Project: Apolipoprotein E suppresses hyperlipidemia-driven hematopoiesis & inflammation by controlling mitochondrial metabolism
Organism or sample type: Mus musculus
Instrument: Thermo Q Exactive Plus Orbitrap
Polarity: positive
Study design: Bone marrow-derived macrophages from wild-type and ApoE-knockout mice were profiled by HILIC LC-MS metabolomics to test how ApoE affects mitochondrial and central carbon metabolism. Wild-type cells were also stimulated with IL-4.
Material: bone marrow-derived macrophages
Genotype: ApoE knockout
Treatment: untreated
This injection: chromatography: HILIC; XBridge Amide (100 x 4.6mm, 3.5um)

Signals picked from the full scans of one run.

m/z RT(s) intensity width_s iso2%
192.944 277 6.9e4 41 -
97.076 279 1.8e5 101 -
72.081 279 1.6e5 117 -
279.156 279 5.1e4 41 -
91.058 279 3.8e4 74 -
267.145 281 2.7e5 29 -
107.967 281 2.5e5 50 -
351.158 281 2.5e5 48 -
210.052 281 1.3e5 48 -
237.110 281 1.1e5 96 -
260.160 281 7.0e4 34 -
317.170 281 4.9e4 19 -
488.358 281 4.0e4 26 -
438.378 281 3.9e4 12 -
84.064 282 7.3e5 119 -
84.057 282 1.1e5 10 -
367.132 282 6.6e4 38 -
355.063 282 6.3e4 24 -
194.079 282 6.3e4 81 -
374.362 282 5.9e4 38 -
378.873 282 4.2e4 15 -
230.150 282 3.9e4 17 -
400.305 282 3.7e4 21 -
139.123 282 3.7e4 55 -
75.055 282 3.4e4 64 -
170.118 282 3.4e4 38 -
187.108 282 3.4e4 10 -
346.331 284 2.4e5 76 -
148.993 284 1.9e5 55 -
120.056 284 1.4e5 117 -
418.058 284 7.0e4 16 -
125.939 284 6.1e4 41 -
81.047 284 5.1e4 62 -
274.274 284 4.7e4 74 -
233.099 284 3.5e4 23 -
445.233 286 1.4e5 62 -
359.217 286 4.8e4 16 -
400.378 286 4.6e4 14 -
331.186 286 4.5e4 28 -
293.190 286 3.8e4 12 -
482.020 288 1.1e5 17 -
301.176 288 8.9e4 33 -
484.018 288 6.4e4 19 -
286.249 288 6.0e4 45 -
378.123 288 3.6e4 28 -
652.410 288 3.5e4 12 -
274.238 288 3.4e4 57 -
420.055 288 3.4e4 10 -
188.128 288 3.4e4 9 -
301.187 289 1.2e5 42 -
165.113 289 9.5e4 98 -
96.064 289 8.8e4 114 -
127.073 289 7.9e4 17 -
345.201 289 6.7e4 40 -
359.253 289 4.9e4 33 -
297.201 289 3.5e4 9 -
760.582 291 7.1e4 76 -
808.582 291 6.8e4 48 -
230.248 291 6.3e4 21 -
343.222 291 5.4e4 33 -
473.264 291 4.9e4 35 -
365.157 293 1.2e5 23 -
409.183 293 1.0e5 23 -
453.209 293 8.7e4 21 -
810.598 293 7.9e4 53 -
217.129 293 6.0e4 30 -
286.310 293 5.8e4 16 -
497.236 293 5.3e4 23 -
393.209 295 5.5e4 23 -
541.262 295 4.8e4 17 -
437.235 295 3.9e4 17 -
181.899 296 4.4e4 24 -
298.824 298 3.5e4 10 -
79.029 300 5.0e5 115 -
309.110 300 3.5e4 36 -
76.039 302 5.5e4 91 -
426.357 302 3.5e4 14 -
138.938 303 1.3e5 64 -
782.567 303 9.6e4 48 -
100.039 303 3.6e4 55 -
86.024 303 3.4e4 54 -
352.132 305 1.2e5 24 -
373.061 305 8.0e4 26 -
265.141 305 7.7e4 35 -
768.586 305 6.9e4 50 -
794.602 305 6.5e4 52 -
357.087 305 6.3e4 34 -
197.873 305 6.0e4 22 -
732.552 305 3.7e4 38 -
335.106 307 3.0e5 29 -
400.342 307 7.6e4 24 -
170.072 307 4.9e4 15 -
786.598 307 4.5e4 45 -
235.034 307 3.9e4 34 -
414.215 307 3.5e4 16 -
398.241 307 3.5e4 16 -
266.173 309 1.9e5 55 -
170.088 309 6.2e4 12 -
724.526 309 5.6e4 52 -
783.570 309 4.8e4 41 -
245.115 309 4.3e4 54 -
161.092 309 4.2e4 36 -
114.893 310 8.7e4 50 -
234.917 310 4.7e4 50 -
315.087 310 3.9e4 50 -
400.378 310 3.7e4 14 -
136.940 312 9.4e5 57 -
81.988 312 3.2e5 71 -
217.081 312 2.1e5 33 -
249.029 312 1.4e5 33 -
134.060 312 9.4e4 17 -
80.993 312 8.3e4 74 -
176.071 312 5.8e4 45 -
81.047 312 5.2e4 36 -
152.071 314 4.5e5 19 -
112.896 314 2.9e5 52 -
84.057 314 1.1e5 28 -
303.097 314 6.3e4 47 -
336.109 314 5.6e4 28 -
153.090 314 5.4e4 55 -
267.006 314 5.2e4 47 -
750.540 314 4.3e4 36 -
124.076 314 3.4e4 33 -
170.089 315 8.1e4 19 -
331.061 315 7.4e4 81 -
289.081 315 3.8e4 43 -
447.346 315 3.7e4 64 -
98.919 317 7.3e4 50 -
812.541 317 6.8e4 14 -
838.556 319 6.1e4 14 -
836.541 319 5.6e4 12 -
82.042 319 4.3e4 67 -
281.079 319 3.4e4 47 -
233.055 321 3.3e5 33 -
138.091 321 7.4e4 41 -
235.013 321 6.8e4 38 -
372.310 321 5.0e4 10 -
288.087 321 3.8e4 64 -
150.055 322 3.9e4 24 -
274.212 322 3.4e4 26 -
197.040 326 3.4e4 22 -
524.371 327 6.3e5 10 -
168.066 327 2.0e5 24 -
265.116 327 9.9e4 52 -
158.843 327 9.4e4 31 -
156.845 327 9.3e4 29 -
140.871 327 8.9e4 38 -
546.353 327 6.2e4 9 -
253.141 327 5.6e4 41 -
295.094 327 5.5e4 29 -
562.327 327 4.7e4 9 -
466.329 327 4.7e4 12 -
302.305 327 4.4e4 52 -
268.131 327 4.1e4 43 -
166.054 327 4.0e4 66 -
289.033 327 3.6e4 26 -
279.120 327 3.5e4 43 -
239.175 329 5.2e5 57 -
252.159 329 2.5e5 83 -
281.090 329 2.2e5 55 -
246.206 329 1.9e5 36 -
219.039 329 1.7e5 36 -
522.355 329 1.4e5 10 -
203.065 329 1.2e5 31 -
142.869 329 9.0e4 29 -
544.340 329 8.1e4 9 -
251.078 329 6.9e4 35 -
510.355 329 5.8e4 9 -
150.128 329 5.6e4 66 -
200.004 329 4.8e4 66 -
245.100 329 4.7e4 29 -
253.155 329 4.3e4 47 -
261.050 329 4.3e4 45 -
331.204 329 4.2e4 15 -
269.115 329 4.2e4 43 -
251.044 329 3.9e4 40 -
175.087 329 3.4e4 19 -
207.039 329 3.4e4 47 -
171.149 331 9.5e5 9 -
84.057 331 9.9e4 33 -
438.298 331 9.2e4 10 -
207.003 331 6.5e4 26 -
221.019 331 4.9e4 41 -
268.998 331 3.6e4 38 -
496.340 333 1.1e6 10 4
518.321 333 9.3e4 10 -
205.024 333 7.2e4 28 -
534.296 333 6.4e4 10 -
345.188 333 4.2e4 55 -
475.325 333 4.1e4 43 -
191.029 333 3.8e4 26 -
375.098 333 3.3e4 41 -
482.360 334 1.2e5 10 -
530.324 334 4.5e4 7 -
528.309 334 3.9e4 9 -
482.324 336 1.3e5 10 -
331.172 336 5.0e4 43 -
189.050 336 3.7e4 21 -
120.966 338 1.1e6 57 -
309.127 338 3.5e5 29 -
200.997 338 3.3e5 76 -
202.969 338 2.8e5 52 -
502.293 338 2.5e5 10 -
186.995 338 2.4e5 52 -
235.071 338 9.6e4 54 -
161.993 338 5.7e4 52 -
202.994 338 4.7e4 61 -
121.974 338 4.4e4 48 -
211.119 338 4.3e4 14 -
247.004 338 4.2e4 21 -
227.104 338 3.8e4 57 -
220.998 338 3.6e4 26 -
231.039 338 3.6e4 22 -
225.052 338 3.5e4 12 -
198.011 338 3.5e4 48 -
199.001 340 8.7e5 76 -
222.005 340 3.6e5 47 -
218.943 340 2.2e5 59 -
183.061 340 2.1e5 59 -
199.999 340 1.9e5 117 -
167.048 340 1.8e5 67 -
140.002 340 1.6e5 69 -
237.979 340 1.5e5 48 -
287.146 340 1.4e5 21 -
202.190 340 1.2e5 12 -
206.027 340 9.1e4 50 -
181.108 340 7.8e4 19 -
219.097 340 7.4e4 45 -
185.021 340 5.9e4 24 -
134.081 340 5.8e4 21 -
284.972 340 5.7e4 45 -
265.165 340 5.4e4 14 -
196.952 340 5.4e4 21 -
247.034 340 5.3e4 19 -
202.168 340 5.1e4 12 -
262.982 340 4.5e4 21 -
204.123 340 4.3e4 12 -
245.055 340 4.2e4 40 -
184.045 340 4.2e4 34 -
402.098 340 4.1e4 59 -
300.946 340 3.9e4 41 -
153.063 340 3.9e4 40 -
180.978 340 3.8e4 28 -
191.065 340 3.7e4 38 -
104.992 341 1.0e6 54 -
243.099 341 8.5e4 71 -
122.964 341 7.9e4 52 -
216.159 341 5.4e4 36 -
454.292 341 4.5e4 7 -
146.019 343 4.1e5 66 -
278.956 343 7.5e4 48 -
213.148 343 7.5e4 60 -
167.093 345 1.0e6 21 -
646.296 346 2.0e5 10 -
702.942 346 1.2e5 12 -
719.577 346 1.1e5 7 -
736.209 346 1.1e5 7 -
692.308 346 9.0e4 10 -
656.748 346 7.9e4 7 -
697.811 346 7.6e4 7 -
675.425 346 7.3e4 9 -
669.796 346 6.6e4 7 -
675.869 348 3.7e5 9 -
670.979 348 3.4e5 10 -
646.519 348 2.8e5 9 -
651.300 348 2.8e5 9 -
651.411 348 2.8e5 10 -
656.191 348 2.7e5 9 -
646.407 348 2.3e5 10 -
665.975 348 2.1e5 12 -
641.516 348 2.0e5 9 -
667.621 348 1.9e5 12 -
636.625 348 1.9e5 9 -
631.732 348 1.8e5 7 -
636.735 348 1.7e5 7 -
631.844 348 1.7e5 9 -
666.421 348 1.6e5 10 -
626.953 348 1.4e5 9 -
651.188 348 1.4e5 9 -
631.620 348 1.3e5 10 -
713.946 348 1.3e5 9 -
626.841 348 1.2e5 7 -
724.954 348 1.1e5 10 -
714.071 348 1.1e5 10 -
651.745 348 1.1e5 7 -
752.592 348 1.1e5 14 -
747.090 348 1.0e5 7 -
714.197 348 1.0e5 9 -
670.045 348 9.9e4 9 -
697.938 348 9.8e4 12 -
691.933 348 9.6e4 9 -
741.711 348 9.6e4 9 -
769.478 348 9.2e4 10 -
627.064 348 9.0e4 9 -
713.820 348 8.2e4 9 -
730.582 348 7.3e4 10 -
796.617 348 6.7e4 14 -
663.018 350 5.3e5 9 -
658.516 350 5.1e5 9 -
658.615 350 5.1e5 9 -
649.711 350 4.9e5 7 -
649.610 350 4.3e5 9 -
667.421 350 4.3e5 9 -
649.810 350 4.2e5 9 -
667.321 350 4.2e5 9 -
695.435 350 4.1e5 7 -
636.403 350 4.1e5 7 -
685.653 350 4.0e5 9 -
662.818 350 3.9e5 9 -
656.303 350 3.8e5 9 -
680.528 350 3.7e5 7 -
654.014 350 3.6e5 9 -
661.195 350 3.5e5 9 -
662.918 350 3.5e5 9 -
645.208 350 3.5e5 9 -
675.758 350 3.4e5 9 -
700.328 350 3.3e5 9 -
671.724 350 3.3e5 10 -
700.217 350 3.3e5 9 -
658.415 350 3.3e5 9 -
666.087 350 3.2e5 10 -
685.541 350 3.2e5 9 -
654.314 350 3.1e5 9 -
641.005 350 3.1e5 7 -
636.602 350 3.1e5 7 -
684.929 350 3.1e5 10 -
675.980 350 3.1e5 9 -
685.764 350 3.0e5 10 -
705.220 350 3.0e5 9 -
658.715 350 3.0e5 7 -
680.650 350 3.0e5 9 -
665.863 350 2.9e5 9 -
695.325 350 2.9e5 9 -
690.433 350 2.9e5 10 -
676.326 350 2.9e5 9 -
690.656 350 2.9e5 9 -
641.628 350 2.9e5 9 -
645.408 350 2.9e5 9 -
680.872 350 2.8e5 10 -
645.308 350 2.8e5 9 -
636.502 350 2.8e5 12 -
661.083 350 2.8e5 10 -
705.332 350 2.7e5 7 -
663.118 350 2.7e5 9 -
640.905 350 2.7e5 9 -
653.913 350 2.7e5 9 -
690.544 350 2.7e5 9 -
640.803 350 2.6e5 7 -
670.867 350 2.6e5 10 -
649.911 350 2.5e5 9 -
667.521 350 2.5e5 9 -
680.727 350 2.3e5 10 -
660.971 350 2.3e5 10 -
656.080 350 2.3e5 9 -
631.999 350 2.3e5 7 -
702.541 350 2.2e5 9 -
693.735 350 2.2e5 9 -
632.099 350 2.1e5 7 -
645.508 350 2.1e5 9 -
641.105 350 2.1e5 7 -
649.511 350 2.1e5 7 -
689.234 350 2.1e5 7 -
714.891 350 2.0e5 9 -
689.332 350 2.0e5 10 -
685.875 350 1.9e5 12 -
715.003 350 1.9e5 7 -
710.000 350 1.9e5 10 -
671.311 350 1.9e5 7 -
705.109 350 1.9e5 10 -
670.756 350 1.8e5 9 -
627.697 350 1.8e5 9 -
627.596 350 1.7e5 10 -
693.935 350 1.7e5 9 -
700.105 350 1.7e5 7 -
632.199 350 1.6e5 7 -
640.706 350 1.6e5 9 -
729.901 350 1.6e5 7 -
650.110 350 1.6e5 9 -
685.985 350 1.5e5 10 -
744.464 350 1.5e5 9 -
695.771 350 1.5e5 12 -
636.702 350 1.5e5 7 -
730.456 350 1.5e5 16 -
700.660 350 1.4e5 10 -
661.529 350 1.4e5 10 -
636.846 350 1.4e5 7 -
675.645 350 1.4e5 10 -
627.897 350 1.3e5 7 -
708.443 350 1.3e5 10 -
714.781 350 1.3e5 10 -
636.303 350 1.3e5 9 -
719.895 350 1.3e5 16 -
690.879 350 1.3e5 9 -
627.796 350 1.3e5 10 -
739.683 350 1.3e5 14 -
769.103 350 1.2e5 14 -
729.677 350 1.2e5 7 -
734.457 350 1.1e5 22 -
646.853 350 1.1e5 10 -
780.110 350 1.1e5 10 -
